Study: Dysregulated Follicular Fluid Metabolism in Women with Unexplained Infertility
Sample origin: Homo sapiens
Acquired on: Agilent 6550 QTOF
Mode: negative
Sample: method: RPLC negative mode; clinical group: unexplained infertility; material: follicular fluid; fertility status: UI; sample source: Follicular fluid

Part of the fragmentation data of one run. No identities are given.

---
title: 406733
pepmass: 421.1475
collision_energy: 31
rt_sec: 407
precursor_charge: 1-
peaks:
  115.0013: 16
  116.9906: 15
  217.0007: 24
  256.0560: 12
  271.2007: 11
  278.9491: 12
  278.9813: 28
  356.1298: 12
  367.1503: 100
  368.1827: 11

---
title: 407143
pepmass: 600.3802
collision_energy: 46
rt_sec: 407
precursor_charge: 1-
peaks:
  112.9605: 45
  126.8950: 44
  148.0420: 43
  149.9656: 43
  171.0692: 63
  196.0018: 58
  267.0319: 47
  367.1519: 100
  368.9587: 51
  369.1616: 96

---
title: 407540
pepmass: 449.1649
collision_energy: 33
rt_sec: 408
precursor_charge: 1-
peaks:
  168.9890: 41
  192.9769: 35
  228.9814: 41
  264.9792: 34
  271.2023: 31
  283.1643: 36
  283.2008: 95
  284.2048: 100
  306.9769: 26
  310.9902: 39

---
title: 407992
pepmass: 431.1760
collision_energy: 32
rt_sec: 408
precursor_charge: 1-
peaks:
  146.9789: 30
  160.8367: 65
  187.0942: 32
  194.9848: 38
  328.9817: 30
  347.2023: 36
  355.1445: 33
  355.1609: 53
  367.1487: 100
  371.1604: 55

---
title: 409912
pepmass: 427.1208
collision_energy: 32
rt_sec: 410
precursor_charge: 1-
peaks:
  367.1505: 13
  369.1674: 100
  370.1689: 20
  371.1656: 4

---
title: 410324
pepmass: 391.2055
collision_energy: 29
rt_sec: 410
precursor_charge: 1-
peaks:
  121.0629: 37
  229.1485: 11
  266.9790: 9
  271.2019: 16
  283.2015: 100
  284.1696: 9
  284.2009: 17
  301.2076: 12
  302.2139: 10
  354.9750: 8

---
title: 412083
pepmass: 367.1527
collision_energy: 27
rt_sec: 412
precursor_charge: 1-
peaks:
  108.9881: 3
  160.9962: 3
  170.9897: 1
  175.8733: 1
  218.9907: 2
  253.0110: 3
  274.9738: 2
  300.9962: 2
  352.1065: 2
  367.1512: 100

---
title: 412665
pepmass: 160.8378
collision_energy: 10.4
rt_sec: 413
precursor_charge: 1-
peaks:
  115.0163: 13
  118.8981: 11
  140.9928: 13
  143.8584: 5
  160.8356: 100

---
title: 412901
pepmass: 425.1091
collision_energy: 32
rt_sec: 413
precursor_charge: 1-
peaks:
  367.0975: 4
  367.1509: 78
  368.1570: 22
  369.1668: 100
  370.1693: 23

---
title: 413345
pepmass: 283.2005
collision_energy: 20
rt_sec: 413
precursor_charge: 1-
peaks:
  121.0625: 25
  154.9879: 9
  182.9817: 8
  194.9785: 7
  215.1547: 6
  215.1749: 31
  216.1792: 6
  216.9850: 15
  225.1552: 7
  283.2007: 100

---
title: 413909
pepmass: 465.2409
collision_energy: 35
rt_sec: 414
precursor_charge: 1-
peaks:
  113.0198: 100
  180.8854: 32
  230.9789: 34
  278.9842: 32
  284.9866: 33
  302.9810: 42
  304.9997: 35
  367.1545: 39
  369.1637: 63
  465.2402: 64

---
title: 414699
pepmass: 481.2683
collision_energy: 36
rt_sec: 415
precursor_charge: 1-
peaks:
  170.8797: 28
  172.8731: 31
  208.8520: 14
  272.9911: 11
  283.1062: 12
  290.9771: 11
  340.9798: 12
  367.1512: 100
  368.1538: 19
  369.1667: 89

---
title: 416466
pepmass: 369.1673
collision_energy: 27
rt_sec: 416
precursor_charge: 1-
peaks:
  170.2120: 1
  184.1371: 1
  191.9767: 1
  245.0050: 1
  328.9116: 1
  328.9796: 1
  369.1680: 100

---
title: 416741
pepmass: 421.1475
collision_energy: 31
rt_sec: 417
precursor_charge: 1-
peaks:
  129.9820: 9
  154.9876: 9
  205.1195: 12
  218.9454: 10
  260.9687: 8
  315.0071: 9
  316.9794: 22
  342.9787: 13
  367.1028: 20
  367.1471: 100

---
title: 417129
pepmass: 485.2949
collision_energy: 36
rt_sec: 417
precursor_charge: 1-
peaks:
  170.8484: 11
  170.8772: 18
  180.9000: 13
  302.9808: 15
  367.1327: 14
  367.1529: 38
  368.1565: 19
  369.1660: 100
  370.1304: 11
  370.1704: 32

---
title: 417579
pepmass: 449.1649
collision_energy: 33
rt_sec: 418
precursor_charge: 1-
peaks:
  115.0723: 33
  170.9851: 32
  178.9860: 31
  228.9895: 29
  283.2003: 100
  284.2037: 30
  301.2127: 33
  304.9801: 32
  328.9745: 39
  331.2180: 29

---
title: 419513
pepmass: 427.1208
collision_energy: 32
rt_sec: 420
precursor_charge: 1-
peaks:
  367.1506: 18
  369.1670: 100
  370.1707: 34

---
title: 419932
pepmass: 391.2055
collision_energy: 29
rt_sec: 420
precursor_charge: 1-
peaks:
  121.0613: 16
  215.1754: 12
  266.9782: 11
  271.1815: 6
  271.2017: 7
  283.2003: 100
  284.2018: 21
  301.2147: 15
  306.9766: 10
  319.2231: 6

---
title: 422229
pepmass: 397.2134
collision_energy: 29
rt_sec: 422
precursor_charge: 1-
peaks:
  113.0196: 100
  130.9881: 25
  244.9786: 26
  264.9792: 26
  290.9749: 61
  291.9496: 25
  292.9513: 30
  296.9700: 25
  302.9764: 27
  340.9718: 30

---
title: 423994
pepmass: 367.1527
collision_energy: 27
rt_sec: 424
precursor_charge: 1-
peaks:
  108.9834: 3
  158.9215: 3
  166.9677: 3
  176.0768: 2
  176.8162: 3
  185.9985: 3
  195.0777: 3
  348.9788: 2
  351.0945: 3
  367.1508: 100

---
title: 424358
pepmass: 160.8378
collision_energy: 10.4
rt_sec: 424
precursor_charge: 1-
peaks:
  116.9247: 16
  118.0244: 7
  124.8875: 11
  143.8521: 14
  160.8363: 100

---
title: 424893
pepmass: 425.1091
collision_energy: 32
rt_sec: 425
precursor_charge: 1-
peaks:
  367.1511: 78
  368.1529: 18
  369.1655: 100
  370.1691: 23

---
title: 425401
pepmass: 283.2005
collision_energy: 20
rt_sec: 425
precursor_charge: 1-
peaks:
  107.0463: 12
  116.9929: 10
  121.0621: 34
  215.1766: 20
  216.9855: 19
  243.0233: 9
  244.9967: 9
  264.9839: 19
  268.0779: 10
  283.2008: 100

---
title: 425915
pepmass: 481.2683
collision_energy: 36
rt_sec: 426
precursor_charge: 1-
peaks:
  170.8792: 38
  172.8768: 69
  208.8524: 19
  256.2111: 19
  278.9942: 19
  299.0066: 21
  328.9787: 24
  367.1506: 94
  368.1541: 22
  369.1663: 100

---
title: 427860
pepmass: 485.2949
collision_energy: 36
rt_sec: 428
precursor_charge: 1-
peaks:
  156.0122: 14
  216.8831: 16
  296.0193: 17
  302.9766: 13
  322.9628: 14
  338.9810: 11
  367.1499: 18
  369.1690: 100
  372.1690: 15
  441.0855: 11

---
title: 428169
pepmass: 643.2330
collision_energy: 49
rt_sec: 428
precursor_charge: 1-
peaks:
  137.9935: 55
  236.9818: 100
  269.0132: 80
  281.0047: 65
  289.9887: 76
  298.0555: 59
  302.9985: 56
  303.9625: 54
  314.9804: 57
  412.0078: 49

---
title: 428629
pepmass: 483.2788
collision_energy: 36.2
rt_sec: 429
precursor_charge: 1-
peaks:
  192.9823: 9
  199.1651: 24
  290.9558: 12
  302.9777: 18
  367.1520: 59
  368.1541: 19
  369.1651: 100
  370.1717: 14
  374.9613: 10
  448.2984: 10

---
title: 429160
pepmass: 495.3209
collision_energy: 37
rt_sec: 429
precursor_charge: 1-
peaks:
  113.0208: 27
  216.9856: 16
  224.0664: 17
  271.2200: 100
  302.9828: 28
  328.9783: 19
  331.2207: 98
  332.2209: 20
  352.9795: 17
  369.1729: 28

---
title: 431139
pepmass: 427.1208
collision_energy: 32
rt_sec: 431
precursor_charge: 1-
peaks:
  367.1508: 13
  368.1537: 5
  369.1660: 100
  370.1703: 35
  371.1738: 6

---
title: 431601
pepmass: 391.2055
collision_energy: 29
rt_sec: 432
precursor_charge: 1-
peaks:
  215.1761: 14
  266.9829: 14
  271.2009: 29
  283.1996: 100
  284.2035: 30
  289.2121: 15
  301.1903: 15
  301.2095: 24
  352.9783: 13
  354.9758: 13

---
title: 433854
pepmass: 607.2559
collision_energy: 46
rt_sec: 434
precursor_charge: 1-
peaks:
  137.0209: 100
  138.0243: 30
  152.0402: 37
  166.9938: 23
  167.0665: 89
  181.0115: 50
  211.0570: 89
  380.1656: 29
  577.2063: 41
  592.2331: 24

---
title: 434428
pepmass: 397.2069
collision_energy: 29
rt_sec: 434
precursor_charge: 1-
peaks:
  113.0221: 100
  178.9905: 65
  216.9856: 44
  266.9832: 66
  302.9815: 48
  317.0006: 56
  328.9789: 49
  340.9743: 85
  356.9709: 56
  356.9910: 62

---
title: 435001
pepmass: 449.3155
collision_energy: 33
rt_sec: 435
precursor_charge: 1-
peaks:
  228.9854: 16
  254.9845: 14
  271.1996: 15
  283.2008: 35
  301.1928: 14
  301.2132: 47
  306.9710: 19
  331.2213: 100
  332.2252: 30
  399.2886: 15

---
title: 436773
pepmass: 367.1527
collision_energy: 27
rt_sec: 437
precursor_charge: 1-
peaks:
  143.1035: 3
  164.9825: 4
  183.8676: 1
  228.0116: 1
  278.9847: 2
  288.9585: 1
  338.1049: 2
  349.0052: 2
  350.1058: 1
  367.1514: 100

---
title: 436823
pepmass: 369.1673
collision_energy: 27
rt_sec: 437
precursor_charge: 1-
peaks:
  175.0752: 1
  176.9837: 1
  186.9828: 1
  266.9839: 1
  271.0041: 1
  302.9806: 1
  308.9926: 1
  369.1672: 100

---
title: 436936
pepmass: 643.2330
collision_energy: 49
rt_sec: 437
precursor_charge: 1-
peaks:
  144.8625: 56
  166.9910: 57
  178.8299: 65
  178.9951: 100
  183.0000: 63
  266.9953: 55
  285.0488: 72
  292.9883: 85
  316.9854: 55
  403.0425: 64

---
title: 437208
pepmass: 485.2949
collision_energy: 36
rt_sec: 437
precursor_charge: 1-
peaks:
  109.0624: 42
  230.9862: 40
  282.9818: 44
  283.0113: 41
  292.9746: 43
  336.0254: 39
  360.9780: 47
  367.1523: 41
  369.1667: 100
  380.9731: 44

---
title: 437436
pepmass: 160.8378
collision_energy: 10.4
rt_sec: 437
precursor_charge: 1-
peaks:
  114.9961: 17
  116.9195: 7
  118.0270: 21
  141.8609: 23
  142.9865: 10
  160.8382: 100

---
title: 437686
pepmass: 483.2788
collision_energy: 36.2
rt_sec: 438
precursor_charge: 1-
peaks:
  115.0730: 98
  199.1686: 100
  302.9776: 51
  318.9724: 48
  331.2196: 52
  367.1510: 87
  369.1255: 43
  369.1683: 72
  384.4057: 44
  448.2974: 94

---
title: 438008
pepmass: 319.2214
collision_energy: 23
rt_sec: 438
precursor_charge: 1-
peaks:
  121.0600: 24
  137.0909: 21
  174.9966: 14
  194.9800: 12
  215.1742: 34
  271.2031: 22
  283.2018: 100
  284.2009: 29
  289.2137: 19
  301.2131: 36

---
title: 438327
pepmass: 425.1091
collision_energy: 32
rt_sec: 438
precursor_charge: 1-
peaks:
  367.1518: 82
  368.1170: 4
  368.1557: 33
  369.1670: 100
  370.1700: 23

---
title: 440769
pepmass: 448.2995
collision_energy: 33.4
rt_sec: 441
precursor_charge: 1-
peaks:
  115.0713: 7
  150.9992: 6
  182.9791: 5
  301.2096: 11
  302.2155: 7
  310.9914: 5
  316.9765: 5
  331.2219: 12
  386.2948: 7
  448.2987: 100

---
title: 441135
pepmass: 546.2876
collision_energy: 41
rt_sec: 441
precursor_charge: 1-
peaks:
  224.0647: 9
  271.2222: 100
  272.1949: 4
  272.2268: 24

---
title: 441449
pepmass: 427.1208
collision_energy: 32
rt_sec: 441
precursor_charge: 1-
peaks:
  367.1526: 21
  369.1652: 100
  370.1697: 31
  371.1715: 5

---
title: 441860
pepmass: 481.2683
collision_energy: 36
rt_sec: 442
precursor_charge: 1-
peaks:
  113.0212: 100
  115.0725: 30
  116.0087: 34
  172.8767: 41
  199.1660: 41
  331.2196: 33
  367.1477: 68
  369.1669: 52
  399.2801: 37
  448.2980: 89

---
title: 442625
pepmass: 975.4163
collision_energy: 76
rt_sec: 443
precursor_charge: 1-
peaks:
  367.1512: 36
  368.1549: 12
  369.1667: 100
  370.1703: 18

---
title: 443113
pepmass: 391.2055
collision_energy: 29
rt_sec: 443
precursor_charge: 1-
peaks:
  121.0628: 26
  271.1785: 28
  271.1986: 43
  272.2043: 17
  278.9740: 16
  283.1996: 100
  284.2050: 20
  289.2131: 15
  301.2077: 46
  302.2124: 19

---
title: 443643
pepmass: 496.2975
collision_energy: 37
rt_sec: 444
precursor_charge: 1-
peaks:
  168.0393: 8
  224.0634: 18
  271.2219: 100
  272.2245: 23
  301.0281: 6
  314.9781: 6
  331.2210: 5
  332.2255: 5
  352.9782: 5
  369.1688: 6

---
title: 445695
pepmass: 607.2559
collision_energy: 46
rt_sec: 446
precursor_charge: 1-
peaks:
  137.0041: 37
  137.0191: 73
  138.0273: 22
  152.0441: 47
  167.0666: 100
  181.0073: 54
  197.0381: 20
  211.0363: 20
  211.0561: 85
  577.2054: 15

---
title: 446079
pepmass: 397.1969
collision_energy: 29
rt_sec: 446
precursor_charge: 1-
peaks:
  128.9716: 9
  240.9669: 8
  266.9797: 10
  290.9786: 13
  318.9955: 9
  326.0230: 8
  340.9773: 12
  356.9719: 11
  378.9707: 11
  397.1987: 100

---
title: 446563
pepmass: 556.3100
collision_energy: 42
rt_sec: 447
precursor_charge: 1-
peaks:
  168.0379: 5
  224.0652: 16
  271.2223: 100
  272.2262: 14
  273.2278: 5
  281.2407: 8
  283.2579: 9
  300.9724: 4
  334.9921: 6
  522.2229: 5

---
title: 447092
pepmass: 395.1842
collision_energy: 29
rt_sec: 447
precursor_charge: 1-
peaks:
  131.1329: 7
  240.9866: 8
  268.9791: 7
  290.9794: 11
  314.9829: 18
  334.9787: 6
  354.9765: 8
  356.9706: 20
  376.9748: 7
  395.1824: 100

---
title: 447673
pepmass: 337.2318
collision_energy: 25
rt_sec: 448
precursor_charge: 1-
peaks:
  129.0906: 50
  149.0710: 31
  204.9841: 31
  207.1340: 100
  208.1381: 41
  252.9854: 38
  278.9817: 37
  290.9776: 78
  318.9786: 52
  337.2332: 34

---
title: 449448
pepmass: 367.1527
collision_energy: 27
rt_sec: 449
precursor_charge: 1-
peaks:
  154.9875: 6
  228.9806: 4
  247.0148: 4
  255.0138: 4
  281.0317: 4
  282.9414: 4
  286.8594: 3
  300.9846: 3
  330.9637: 3
  367.1513: 100

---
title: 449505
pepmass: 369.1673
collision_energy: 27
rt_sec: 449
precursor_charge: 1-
peaks:
  161.9907: 1
  231.7968: 1
  244.9779: 1
  248.9944: 1
  265.9853: 1
  281.0756: 1
  289.8451: 1
  304.9478: 1
  332.9881: 1
  369.1671: 100

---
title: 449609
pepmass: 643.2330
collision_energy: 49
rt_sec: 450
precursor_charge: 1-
peaks:
  112.9145: 63
  166.0183: 41
  181.0038: 66
  194.0869: 100
  205.9736: 46
  284.9711: 38
  355.0086: 41
  360.9655: 63
  447.9494: 35
  471.1540: 39

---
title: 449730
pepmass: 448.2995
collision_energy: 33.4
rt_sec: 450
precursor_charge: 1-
peaks:
  140.9810: 5
  283.2019: 7
  294.9889: 5
  301.2079: 7
  324.9741: 5
  330.2097: 7
  384.2889: 7
  386.2983: 26
  387.3013: 5
  448.2994: 100

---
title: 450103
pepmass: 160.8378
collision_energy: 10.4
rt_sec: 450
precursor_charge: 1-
peaks:
  118.0306: 6
  142.9797: 12
  143.8440: 2
  145.8609: 5
  160.8373: 100

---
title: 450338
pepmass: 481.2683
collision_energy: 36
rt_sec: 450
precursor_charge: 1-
peaks:
  103.0012: 19
  113.0209: 92
  115.0741: 34
  116.0080: 22
  172.8767: 20
  288.9852: 26
  331.2231: 30
  367.1527: 22
  399.2803: 35
  448.2950: 100

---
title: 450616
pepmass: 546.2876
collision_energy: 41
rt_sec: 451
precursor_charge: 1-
peaks:
  168.0389: 6
  224.0634: 11
  271.2215: 100
  272.2261: 17

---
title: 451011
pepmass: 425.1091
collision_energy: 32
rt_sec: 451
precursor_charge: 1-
peaks:
  356.9733: 4
  367.1505: 76
  368.1286: 6
  368.1567: 21
  369.1661: 100
  370.1686: 20
  371.1683: 4

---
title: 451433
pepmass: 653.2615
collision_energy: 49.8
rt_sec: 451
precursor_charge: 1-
peaks:
  137.0204: 62
  144.8676: 21
  152.0445: 26
  166.9865: 17
  167.0672: 46
  181.0093: 79
  197.0400: 39
  211.0559: 100
  577.2115: 26
  592.2344: 28

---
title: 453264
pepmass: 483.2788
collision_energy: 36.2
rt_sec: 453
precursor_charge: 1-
peaks:
  113.0196: 19
  115.0721: 27
  322.9857: 19
  369.1670: 35
  380.9631: 22
  386.2780: 21
  399.2660: 26
  399.2808: 25
  448.3003: 100
  449.2703: 20

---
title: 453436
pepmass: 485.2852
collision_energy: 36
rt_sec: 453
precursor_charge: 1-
peaks:
  211.0564: 28
  233.0602: 33
  266.9792: 36
  272.9908: 40
  297.0588: 28
  302.9770: 28
  322.9879: 28
  369.1636: 100
  448.2978: 66
  449.2987: 62

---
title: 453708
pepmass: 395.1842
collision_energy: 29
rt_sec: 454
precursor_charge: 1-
peaks:
  139.9391: 6
  240.9789: 10
  246.9761: 6
  276.9883: 8
  295.1052: 6
  296.9866: 7
  314.9773: 6
  354.9922: 6
  378.9924: 6
  395.1822: 100

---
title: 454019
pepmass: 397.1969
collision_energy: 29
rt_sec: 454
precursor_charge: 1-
peaks:
  113.0233: 6
  119.0077: 6
  140.9935: 6
  226.9882: 6
  250.9819: 6
  290.9272: 5
  290.9782: 9
  340.9798: 10
  380.9745: 6
  397.1989: 100

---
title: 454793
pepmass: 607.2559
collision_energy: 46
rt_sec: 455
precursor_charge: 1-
peaks:
  137.0196: 64
  137.9902: 31
  138.0231: 21
  152.0369: 26
  167.0656: 100
  180.9952: 17
  181.0099: 34
  197.0398: 25
  211.0562: 87
  380.1671: 32

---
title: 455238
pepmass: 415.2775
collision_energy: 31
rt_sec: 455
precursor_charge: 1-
peaks:
  115.0730: 63
  146.9837: 10
  266.9789: 18
  275.0078: 10
  290.9809: 17
  328.9706: 11
  331.2204: 100
  331.9790: 9
  332.2261: 32
  415.2786: 23

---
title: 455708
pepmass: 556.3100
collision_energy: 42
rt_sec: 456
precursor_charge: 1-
peaks:
  110.9858: 5
  152.9909: 6
  224.0631: 10
  242.0714: 5
  271.2197: 100
  272.2227: 14
  278.9771: 5
  281.2366: 7
  283.2559: 9
  504.2062: 6

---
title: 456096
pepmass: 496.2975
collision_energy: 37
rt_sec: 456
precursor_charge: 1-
peaks:
  152.9916: 9
  224.0637: 16
  225.1819: 11
  271.2214: 100
  272.2270: 30
  282.9829: 6
  293.0161: 6
  314.9798: 9
  369.1444: 7
  369.1677: 11

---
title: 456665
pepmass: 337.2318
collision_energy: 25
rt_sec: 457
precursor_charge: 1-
peaks:
  142.9858: 76
  160.9961: 64
  167.1057: 87
  183.0068: 67
  207.1317: 100
  268.9727: 69
  290.9816: 100
  316.9968: 63
  318.9633: 85
  337.2289: 88

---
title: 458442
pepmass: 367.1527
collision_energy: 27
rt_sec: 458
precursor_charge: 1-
peaks:
  160.8282: 5
  162.0625: 3
  165.8882: 3
  174.9818: 4
  194.9847: 2
  240.9993: 2
  309.0075: 3
  328.9707: 5
  349.0033: 2
  367.1516: 100

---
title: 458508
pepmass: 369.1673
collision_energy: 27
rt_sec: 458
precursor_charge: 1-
peaks:
  159.1328: 2
  160.1750: 2
  226.1695: 1
  226.9686: 1
  242.9710: 1
  264.9847: 2
  314.9706: 2
  324.9829: 1
  348.9905: 2
  369.1662: 100

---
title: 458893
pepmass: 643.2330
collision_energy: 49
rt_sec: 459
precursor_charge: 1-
peaks:
  112.9825: 33
  197.0359: 29
  206.9542: 29
  242.1033: 36
  277.2090: 37
  290.9999: 30
  301.1982: 31
  346.9721: 32
  414.9691: 30
  447.1241: 100

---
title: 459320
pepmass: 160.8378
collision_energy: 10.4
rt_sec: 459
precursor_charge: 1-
peaks:
  117.0432: 41
  118.0269: 10
  126.9269: 30
  160.8369: 100

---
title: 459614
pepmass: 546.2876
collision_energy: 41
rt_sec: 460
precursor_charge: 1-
peaks:
  168.0402: 7
  224.0634: 7
  271.2219: 100
  272.2247: 20

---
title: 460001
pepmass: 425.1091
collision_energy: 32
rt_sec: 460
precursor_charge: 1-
peaks:
  227.1957: 4
  278.9807: 6
  290.9819: 7
  317.9812: 4
  340.9768: 7
  366.9729: 6
  367.1514: 96
  368.1549: 30
  369.1667: 100
  370.1678: 26

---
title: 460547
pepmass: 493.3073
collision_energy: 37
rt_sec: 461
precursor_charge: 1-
peaks:
  115.0714: 27
  271.2224: 100
  272.2169: 7
  329.2067: 7
  331.2195: 62
  332.2242: 10
  343.2145: 5
  399.2802: 39
  400.2418: 5
  400.2849: 18

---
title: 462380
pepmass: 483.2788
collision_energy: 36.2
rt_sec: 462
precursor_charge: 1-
peaks:
  115.0735: 21
  132.9883: 19
  257.1593: 22
  298.9885: 31
  331.2207: 24
  343.2223: 27
  367.1570: 39
  369.1344: 19
  399.2883: 42
  448.2933: 100

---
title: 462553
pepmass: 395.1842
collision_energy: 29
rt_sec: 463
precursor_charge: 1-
peaks:
  158.9796: 4
  175.1082: 4
  175.9948: 4
  238.9780: 8
  242.1204: 6
  290.9808: 10
  316.9760: 7
  354.9941: 4
  376.9683: 7
  395.1817: 100

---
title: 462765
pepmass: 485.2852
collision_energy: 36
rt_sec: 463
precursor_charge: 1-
peaks:
  186.9975: 35
  266.9712: 25
  282.9984: 25
  332.2256: 31
  367.1485: 54
  369.1483: 61
  369.1678: 68
  427.1256: 34
  448.2966: 80
  449.3018: 100

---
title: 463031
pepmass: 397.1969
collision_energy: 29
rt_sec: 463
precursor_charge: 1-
peaks:
  131.0319: 8
  154.9873: 12
  204.9853: 8
  252.9886: 8
  290.9816: 18
  300.9860: 8
  330.9731: 12
  339.9842: 10
  378.9777: 9
  397.1980: 100

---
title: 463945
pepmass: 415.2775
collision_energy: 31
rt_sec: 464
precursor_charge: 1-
peaks:
  115.0720: 40
  162.8347: 14
  237.1394: 9
  290.9743: 14
  331.2220: 100
  332.2221: 18
  336.9789: 9
  377.9722: 9
  387.2859: 13
  415.2797: 14

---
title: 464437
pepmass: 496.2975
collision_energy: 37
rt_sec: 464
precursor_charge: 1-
peaks:
  168.0382: 10
  224.0605: 6
  271.2220: 100
  272.2244: 20
  301.0282: 6
  314.9848: 11
  320.9745: 6
  330.9807: 6
  334.9818: 6
  352.9768: 8

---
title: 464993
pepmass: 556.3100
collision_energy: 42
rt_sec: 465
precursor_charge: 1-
peaks:
  112.9804: 8
  152.9924: 10
  168.0347: 7
  224.0641: 19
  271.2206: 100
  272.2233: 24
  281.2439: 11
  283.2502: 9
  284.2624: 9
  332.9898: 7

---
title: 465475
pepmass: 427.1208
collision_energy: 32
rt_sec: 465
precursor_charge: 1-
peaks:
  160.8376: 5
  302.9777: 6
  330.9709: 5
  358.9686: 4
  367.1496: 21
  368.1544: 4
  369.1656: 100
  370.1682: 29

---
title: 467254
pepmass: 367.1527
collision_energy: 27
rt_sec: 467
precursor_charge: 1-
peaks:
  121.0037: 2
  165.8747: 2
  168.9787: 2
  278.9664: 2
  298.9749: 2
  306.9926: 3
  310.9666: 2
  340.2192: 2
  346.9472: 2
  367.1510: 100

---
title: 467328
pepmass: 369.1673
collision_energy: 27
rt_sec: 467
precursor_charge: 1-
peaks:
  155.0085: 1
  248.9889: 1
  286.9808: 1
  297.8607: 1
  304.9725: 1
  328.9713: 1
  330.9701: 1
  352.9634: 1
  354.1429: 2
  369.1663: 100

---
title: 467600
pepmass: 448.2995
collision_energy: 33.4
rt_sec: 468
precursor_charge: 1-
peaks:
  138.9973: 8
  206.9780: 6
  227.1975: 43
  253.2095: 9
  284.2036: 9
  301.2138: 6
  340.9770: 8
  386.2996: 30
  387.3007: 6
  448.2979: 100

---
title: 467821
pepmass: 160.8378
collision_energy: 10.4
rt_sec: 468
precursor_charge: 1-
peaks:
  102.9949: 55
  106.0278: 57
  112.9975: 84
  118.0211: 58
  119.0238: 37
  127.9674: 28
  143.0042: 16
  160.8369: 100

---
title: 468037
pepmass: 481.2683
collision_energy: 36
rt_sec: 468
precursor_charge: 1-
peaks:
  113.0173: 54
  115.0708: 43
  216.9846: 31
  255.2296: 37
  256.2301: 43
  331.2160: 41
  367.1507: 43
  386.2985: 29
  399.2827: 51
  448.2997: 100

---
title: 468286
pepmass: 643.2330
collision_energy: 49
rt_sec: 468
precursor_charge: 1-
peaks:
  160.8309: 61
  176.9575: 56
  180.9800: 65
  189.0279: 87
  232.9741: 56
  248.9876: 68
  268.0266: 51
  343.0122: 100
  392.9766: 70
  447.1344: 57

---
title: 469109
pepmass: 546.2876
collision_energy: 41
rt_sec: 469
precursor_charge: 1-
peaks:
  152.9913: 5
  224.0630: 10
  253.2118: 4
  271.2212: 100
  272.2243: 16
  314.9801: 4

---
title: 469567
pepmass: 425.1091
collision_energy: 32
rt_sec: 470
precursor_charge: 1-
peaks:
  228.2040: 5
  266.9808: 4
  316.9771: 5
  364.9741: 6
  367.1507: 100
  368.1534: 23
  368.9635: 4
  369.1653: 82
  370.1700: 25

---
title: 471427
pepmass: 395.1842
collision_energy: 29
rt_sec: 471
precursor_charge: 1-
peaks:
  228.9538: 5
  250.9877: 4
  291.0163: 7
  310.9850: 5
  328.9779: 7
  330.9848: 4
  350.9774: 4
  354.9689: 4
  378.9702: 6
  395.1816: 100

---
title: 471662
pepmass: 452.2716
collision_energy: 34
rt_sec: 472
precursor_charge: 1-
peaks:
  224.0650: 6
  227.1954: 100
  228.2018: 23
  395.1789: 10

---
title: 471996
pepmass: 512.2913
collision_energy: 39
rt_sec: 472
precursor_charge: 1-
peaks:
  227.1962: 100
  228.2007: 17
  290.9820: 7

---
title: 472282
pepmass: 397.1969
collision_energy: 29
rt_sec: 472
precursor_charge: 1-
peaks:
  112.9939: 6
  164.9836: 6
  177.0855: 5
  285.1774: 5
  290.9695: 7
  314.9835: 7
  340.9757: 8
  378.9728: 15
  380.9915: 5
  397.1979: 100

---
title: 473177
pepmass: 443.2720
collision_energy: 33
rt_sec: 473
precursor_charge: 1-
peaks:
  115.0364: 55
  126.0280: 100
  127.0353: 49
  144.0385: 93
  290.9803: 31
  369.2375: 39
  381.2147: 25
  381.2714: 98
  382.2743: 32
  443.2692: 74

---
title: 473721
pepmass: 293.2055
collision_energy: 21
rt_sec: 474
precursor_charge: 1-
peaks:
  163.9809: 50
  193.1590: 100
  195.1356: 86
  198.0327: 46
  242.9601: 46
  254.9815: 75
  276.9786: 48
  277.2060: 46
  279.1881: 45
  279.2231: 50

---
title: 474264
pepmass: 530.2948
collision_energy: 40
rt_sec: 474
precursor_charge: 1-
peaks:
  152.9911: 7
  168.0378: 8
  215.0084: 4
  224.0620: 12
  253.2063: 10
  254.2151: 4
  255.2268: 100
  256.2307: 23
  340.9785: 6

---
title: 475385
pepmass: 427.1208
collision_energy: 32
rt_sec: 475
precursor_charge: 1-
peaks:
  252.9822: 5
  266.9785: 6
  310.9865: 5
  326.9817: 6
  340.9767: 7
  367.1510: 22
  369.1656: 100
  370.1727: 19
  371.1669: 7
  406.9617: 5

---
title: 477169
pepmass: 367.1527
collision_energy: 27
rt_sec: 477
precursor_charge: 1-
peaks:
  125.8709: 1
  154.8308: 1
  160.8323: 2
  224.9822: 2
  234.9949: 1
  286.9913: 3
  350.9509: 2
  351.9955: 2
  354.0013: 2
  367.1505: 100

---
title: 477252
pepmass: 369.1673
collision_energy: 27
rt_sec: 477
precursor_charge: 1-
peaks:
  231.0022: 2
  247.1572: 2
  256.9973: 2
  259.0945: 3
  268.9673: 3
  278.9795: 3
  299.1149: 2
  304.9840: 2
  305.1935: 2
  369.1670: 100

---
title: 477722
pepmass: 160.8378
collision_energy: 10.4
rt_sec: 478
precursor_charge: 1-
peaks:
  118.0231: 22
  127.8702: 7
  142.9619: 5
  143.8584: 15
  145.8574: 20
  160.8375: 100

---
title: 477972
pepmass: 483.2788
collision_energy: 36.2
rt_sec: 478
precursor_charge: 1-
peaks:
  115.0736: 63
  290.9808: 48
  296.9935: 49
  300.9844: 39
  302.9744: 52
  340.9719: 55
  367.1531: 60
  369.1667: 52
  399.2796: 38
  448.3020: 100

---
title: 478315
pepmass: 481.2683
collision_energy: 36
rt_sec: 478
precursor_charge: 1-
peaks:
  113.0159: 100
  115.0727: 85
  227.1959: 92
  256.2302: 70
  329.2050: 56
  331.2193: 50
  399.2843: 47
  443.2787: 47
  445.2891: 65
  448.2980: 55

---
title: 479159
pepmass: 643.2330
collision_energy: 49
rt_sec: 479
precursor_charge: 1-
peaks:
  143.0376: 80
  167.0420: 72
  240.9891: 70
  282.9890: 100
  311.0380: 68
  344.0013: 66
  348.9897: 75
  355.9600: 94
  400.9724: 86
  418.9911: 66

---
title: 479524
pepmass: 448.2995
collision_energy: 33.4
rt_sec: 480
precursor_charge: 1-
peaks:
  113.0202: 8
  224.0633: 4
  227.1959: 100
  253.2117: 20
  448.2973: 16

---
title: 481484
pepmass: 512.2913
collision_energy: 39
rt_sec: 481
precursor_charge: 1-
peaks:
  152.9908: 7
  168.0303: 5
  224.0629: 6
  227.1969: 100
  228.1996: 19

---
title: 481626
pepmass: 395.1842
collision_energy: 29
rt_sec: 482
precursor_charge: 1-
peaks:
  190.9700: 5
  215.2669: 8
  275.0271: 8
  290.9688: 6
  306.9760: 6
  315.9966: 6
  334.9997: 6
  337.0033: 6
  376.9770: 7
  395.1826: 100

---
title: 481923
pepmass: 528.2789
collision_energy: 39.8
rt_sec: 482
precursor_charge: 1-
peaks:
  224.0642: 10
  253.2107: 100
  254.2142: 18
  255.2269: 30
  256.2294: 6

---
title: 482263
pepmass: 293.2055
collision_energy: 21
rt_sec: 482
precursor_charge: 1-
peaks:
  113.0945: 78
  129.0123: 54
  152.9944: 57
  160.9960: 72
  183.0069: 100
  195.1340: 95
  200.9915: 66
  226.9891: 54
  238.0784: 44
  254.9796: 50

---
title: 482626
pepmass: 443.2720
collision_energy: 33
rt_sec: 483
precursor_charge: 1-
peaks:
  115.0364: 38
  126.0295: 100
  127.0353: 45
  144.0381: 77
  325.2131: 39
  342.9707: 33
  357.2318: 38
  369.2312: 62
  381.2709: 85
  443.2696: 66

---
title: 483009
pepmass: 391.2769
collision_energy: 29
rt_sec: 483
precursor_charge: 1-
peaks:
  264.9844: 5
  283.2025: 9
  301.2140: 9
  306.9714: 5
  352.9510: 5
  352.9682: 6
  354.9751: 5
  372.9817: 5
  373.2665: 4
  391.2786: 100

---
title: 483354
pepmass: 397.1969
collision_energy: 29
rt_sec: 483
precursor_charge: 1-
peaks:
  202.9907: 8
  234.9941: 7
  290.9817: 11
  300.9664: 6
  319.9779: 7
  340.9794: 16
  356.9638: 6
  378.9739: 13
  380.9730: 6
  397.1976: 100

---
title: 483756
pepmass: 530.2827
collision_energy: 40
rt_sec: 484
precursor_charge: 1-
peaks:
  152.9923: 5
  168.0372: 5
  224.0604: 13
  242.0728: 4
  253.2109: 100
  254.2164: 18
  255.2275: 86
  256.2290: 14
  277.2135: 9
  340.9781: 5

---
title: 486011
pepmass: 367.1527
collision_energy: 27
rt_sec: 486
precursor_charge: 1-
peaks:
  168.0386: 3
  198.9773: 3
  214.9897: 4
  224.9667: 6
  256.9519: 3
  258.9994: 3
  265.9553: 5
  266.9825: 4
  280.9940: 5
  367.1513: 100
